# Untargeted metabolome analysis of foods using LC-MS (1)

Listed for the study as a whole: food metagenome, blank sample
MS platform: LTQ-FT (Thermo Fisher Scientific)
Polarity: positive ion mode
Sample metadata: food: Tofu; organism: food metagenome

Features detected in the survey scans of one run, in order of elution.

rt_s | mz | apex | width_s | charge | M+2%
2028 | 927.355 | 2.4e4 | 13 | - | -
2028 | 515.170 | 2.4e4 | 21 | - | -
2028 | 716.480 | 2.2e4 | 21 | - | -
2028 | 836.218 | 1.9e4 | 13 | - | -
2031 | 498.118 | 5.8e4 | 17 | - | -
2031 | 942.318 | 5.5e4 | 28 | - | -
2031 | 561.531 | 3.2e4 | 13 | - | -
2031 | 835.220 | 2.9e4 | 21 | 3 | -
2034 | 610.147 | 1.5e5 | 15 | - | -
2034 | 610.348 | 1.4e5 | 15 | - | -
2034 | 609.947 | 1.0e5 | 15 | - | -
2034 | 762.433 | 9.4e4 | 15 | 2 | -
2034 | 762.682 | 8.3e4 | 15 | - | -
2034 | 762.181 | 4.8e4 | 15 | - | -
2034 | 353.134 | 2.1e4 | 24 | - | -
2039 | 725.838 | 2.8e4 | 15 | 3 | -
2039 | 371.876 | 2.5e4 | 13 | - | -
2039 | 725.672 | 2.2e4 | 18 | 2 | -
2044 | 559.309 | 9.9e4 | 16 | - | -
2044 | 337.162 | 7.0e4 | 24 | - | -
2044 | 375.092 | 5.7e4 | 21 | - | -
2044 | 411.186 | 3.5e4 | 37 | - | -
2049 | 715.690 | 1.2e5 | 20 | - | -
2049 | 715.523 | 1.0e5 | 20 | 3 | -
2049 | 858.828 | 7.7e4 | 20 | - | -
2049 | 716.023 | 7.1e4 | 20 | - | -
2049 | 753.370 | 6.4e4 | 15 | - | -
2049 | 753.169 | 4.7e4 | 15 | - | -
2054 | 595.882 | 1.3e5 | 13 | - | -
2054 | 619.807 | 1.3e5 | 13 | - | -
2054 | 595.681 | 1.2e5 | 13 | - | -
2054 | 743.566 | 1.2e5 | 16 | - | -
2054 | 744.350 | 1.1e5 | 18 | - | -
2054 | 743.366 | 1.1e5 | 18 | - | -
2054 | 619.639 | 8.5e4 | 16 | 3 | -
2054 | 743.767 | 8.3e4 | 16 | - | -
2054 | 596.083 | 7.7e4 | 13 | - | -
2054 | 628.308 | 2.0e4 | 18 | - | -
2058 | 357.081 | 1.4e5 | 30 | 1 | -
2058 | 688.347 | 6.0e4 | 16 | 3 | -
2058 | 620.142 | 5.2e4 | 16 | - | -
2058 | 516.513 | 5.1e4 | 21 | - | -
2058 | 516.764 | 5.0e4 | 16 | - | -
2058 | 743.966 | 4.8e4 | 16 | - | -
2058 | 743.164 | 4.6e4 | 16 | - | -
2058 | 619.473 | 4.5e4 | 20 | - | -
2058 | 374.108 | 4.1e4 | 25 | - | -
2058 | 568.260 | 3.4e4 | 16 | - | -
2058 | 603.132 | 3.2e4 | 24 | - | -
2058 | 452.156 | 1.9e4 | 20 | - | -
2062 | 610.233 | 5.7e4 | 20 | - | -
2062 | 587.158 | 4.1e4 | 20 | - | -
2062 | 609.183 | 3.2e4 | 25 | - | -
2062 | 659.327 | 3.0e4 | 15 | 2 | -
2062 | 339.070 | 2.6e4 | 33 | - | -
2065 | 681.826 | 3.8e4 | 20 | - | -
2065 | 597.563 | 2.8e4 | 15 | - | -
2065 | 857.715 | 2.3e4 | 24 | - | -
2065 | 857.887 | 2.1e4 | 34 | - | -
2069 | 990.225 | 1.0e5 | 16 | - | -
2069 | 305.076 | 9.9e4 | 27 | 1 | -
2069 | 989.973 | 6.6e4 | 23 | - | -
2069 | 566.275 | 4.9e4 | 16 | - | -
2074 | 599.197 | 9.1e4 | 20 | 1 | -
2074 | 621.903 | 5.2e4 | 13 | - | -
2074 | 647.255 | 4.3e4 | 13 | - | -
2074 | 651.202 | 3.6e4 | 20 | - | -
2074 | 889.403 | 2.5e4 | 20 | - | -
2074 | 741.509 | 2.3e4 | 16 | - | -
2074 | 694.349 | 2.0e4 | 30 | 3 | -
2078 | 251.139 | 2.8e4 | 24 | - | -
2078 | 638.151 | 2.3e4 | 15 | - | -
2078 | 529.795 | 2.3e4 | 33 | - | -
2082 | 744.174 | 1.4e5 | 18 | 3 | -
2082 | 893.009 | 1.3e5 | 18 | - | -
2082 | 893.210 | 1.2e5 | 14 | - | -
2082 | 744.676 | 1.1e5 | 18 | - | -
2082 | 892.810 | 1.1e5 | 18 | 1 | -
2082 | 893.408 | 7.6e4 | 22 | - | -
2082 | 744.011 | 5.8e4 | 25 | 1 | -
2082 | 893.610 | 4.7e4 | 15 | - | -
2082 | 892.611 | 3.6e4 | 14 | - | -
2082 | 821.296 | 3.1e4 | 20 | - | -
2082 | 295.150 | 3.0e4 | 30 | - | -
2085 | 741.234 | 1.2e5 | 17 | 1 | -
2085 | 845.354 | 9.8e4 | 23 | 1 | -
2085 | 713.362 | 2.1e4 | 14 | - | -
2089 | 587.158 | 8.2e4 | 13 | - | -
2089 | 603.131 | 8.1e4 | 13 | - | -
2089 | 864.219 | 3.3e4 | 13 | - | -
2089 | 864.420 | 3.0e4 | 17 | - | -
2089 | 625.224 | 2.8e4 | 20 | - | -
2089 | 619.094 | 2.7e4 | 13 | - | -
2092 | 720.348 | 3.7e4 | 14 | 3 | -
2092 | 720.515 | 3.4e4 | 17 | 3 | -
2099 | 349.149 | 3.0e4 | 12 | - | -
2099 | 235.107 | 2.7e4 | 17 | - | -
2102 | 739.680 | 4.6e4 | 24 | 3 | -
2102 | 607.971 | 3.9e4 | 18 | 3 | -
2102 | 439.218 | 2.8e4 | 12 | - | -
2104 | 733.338 | 1.6e5 | 20 | 1 | 10
2104 | 357.081 | 5.0e4 | 21 | - | -
2104 | 739.686 | 4.8e4 | 30 | 3 | -
2104 | 887.421 | 4.0e4 | 8 | - | -
2104 | 319.151 | 2.7e4 | 15 | - | -
2107 | 305.076 | 9.5e4 | 21 | - | -
2107 | 651.202 | 9.4e4 | 18 | 1 | -
2107 | 278.101 | 2.9e4 | 20 | - | -
2107 | 1120.597 | 2.6e4 | 20 | - | -
2110 | 937.289 | 6.7e4 | 18 | 1 | -
2110 | 683.306 | 6.5e4 | 28 | - | -
2110 | 677.020 | 2.9e4 | 50 | - | -
2113 | 815.964 | 1.6e5 | 15 | - | -
2113 | 1030.431 | 1.6e5 | 12 | 2 | -
2113 | 652.772 | 1.2e5 | 15 | - | -
2113 | 653.374 | 1.2e5 | 18 | - | -
2113 | 815.713 | 8.6e4 | 15 | - | -
2113 | 1177.991 | 7.4e4 | 12 | - | -
2113 | 653.571 | 7.4e4 | 15 | - | -
2113 | 1087.954 | 7.3e4 | 9 | - | -
2113 | 734.194 | 6.2e4 | 18 | - | -
2113 | 643.161 | 5.0e4 | 20 | - | -
2113 | 562.950 | 4.5e4 | 33 | - | -
2113 | 750.201 | 4.3e4 | 23 | - | -
2113 | 296.113 | 4.3e4 | 21 | - | -
2113 | 519.209 | 4.3e4 | 23 | - | -
2113 | 967.417 | 4.0e4 | 26 | - | -
2113 | 561.190 | 3.4e4 | 27 | - | -
2113 | 516.969 | 3.2e4 | 23 | - | -
2113 | 166.086 | 2.9e4 | 18 | - | -
2113 | 481.132 | 2.6e4 | 26 | - | -
2116 | 681.251 | 9.3e4 | 15 | - | -
2116 | 881.034 | 8.5e4 | 12 | - | -
2116 | 880.833 | 7.8e4 | 21 | - | -
2116 | 880.631 | 7.0e4 | 22 | - | -
2116 | 614.740 | 5.5e4 | 23 | - | -
2116 | 862.354 | 4.9e4 | 15 | - | -
2116 | 1124.117 | 4.3e4 | 23 | - | -
2116 | 748.638 | 4.1e4 | 26 | - | -
2116 | 367.161 | 4.1e4 | 15 | - | -
2116 | 846.075 | 3.8e4 | 20 | - | -
2116 | 560.318 | 3.4e4 | 18 | - | -
2116 | 675.745 | 2.8e4 | 33 | - | -
2116 | 563.836 | 2.8e4 | 27 | - | -
2119 | 659.302 | 4.8e4 | 22 | - | -
2119 | 910.828 | 2.2e4 | 31 | - | -
2122 | 573.259 | 2.9e4 | 12 | - | -
2122 | 910.621 | 2.8e4 | 24 | - | -
2125 | 778.029 | 4.6e4 | 30 | 2 | -
2125 | 778.362 | 2.9e4 | 30 | - | -
2129 | 887.419 | 4.0e4 | 27 | - | -
2129 | 731.564 | 2.7e4 | 24 | - | -
2132 | 643.910 | 1.5e5 | 15 | - | -
2132 | 644.311 | 8.9e4 | 15 | - | -
2132 | 643.710 | 8.5e4 | 15 | - | -
2132 | 804.384 | 8.3e4 | 15 | - | -
2132 | 758.687 | 3.9e4 | 33 | 3 | -
2132 | 758.851 | 3.7e4 | 15 | 3 | -
2132 | 910.429 | 3.1e4 | 19 | - | -
2138 | 391.196 | 9.8e4 | 19 | 1 | -
2138 | 616.300 | 4.8e4 | 19 | - | -
2138 | 616.134 | 4.0e4 | 15 | - | -
2138 | 797.198 | 2.8e4 | 24 | 3 | -
2138 | 777.861 | 2.8e4 | 44 | 3 | -
2138 | 910.224 | 2.0e4 | 26 | - | -
2143 | 408.223 | 3.3e4 | 28 | - | -
2148 | 591.333 | 1.4e5 | 24 | 3 | -
2148 | 606.743 | 6.0e4 | 19 | - | -
2148 | 444.503 | 5.6e4 | 24 | - | -
2148 | 886.494 | 2.1e4 | 18 | - | -
2148 | 262.118 | 2.0e4 | 13 | - | -
2148 | 797.035 | 1.9e4 | 38 | - | -
2152 | 887.242 | 1.3e5 | 18 | 1 | -
2152 | 455.116 | 9.9e4 | 24 | 1 | -
2152 | 471.090 | 8.8e4 | 24 | 1 | -
2152 | 478.192 | 7.9e4 | 24 | - | -
2152 | 695.265 | 7.7e4 | 18 | - | -
2152 | 903.216 | 6.7e4 | 13 | - | -
2152 | 645.806 | 5.0e4 | 18 | - | -
2152 | 464.175 | 4.3e4 | 24 | - | -
2152 | 850.977 | 3.5e4 | 19 | - | -
2157 | 426.745 | 6.1e4 | 28 | - | -
2157 | 424.171 | 5.7e4 | 34 | - | -
2157 | 263.139 | 2.1e4 | 50 | - | -
2161 | 542.776 | 3.9e4 | 19 | - | -
2161 | 578.881 | 3.9e4 | 20 | - | -
2161 | 439.217 | 1.8e4 | 29 | - | -
2171 | 527.930 | 3.0e4 | 22 | - | -
2171 | 491.800 | 2.2e4 | 21 | - | -
2177 | 709.362 | 1.5e5 | 17 | - | -
2177 | 603.227 | 1.8e4 | 21 | - | -
2182 | 813.877 | 9.0e4 | 17 | - | -
2182 | 471.281 | 3.1e4 | 32 | - | -
2188 | 357.081 | 1.2e5 | 26 | 1 | -
2188 | 771.034 | 8.6e4 | 17 | 3 | -
2188 | 374.108 | 6.7e4 | 22 | - | -
2188 | 424.171 | 5.3e4 | 28 | - | -
2193 | 718.861 | 6.3e4 | 15 | - | -
2193 | 575.289 | 5.7e4 | 15 | - | -
2193 | 422.195 | 4.3e4 | 15 | - | -
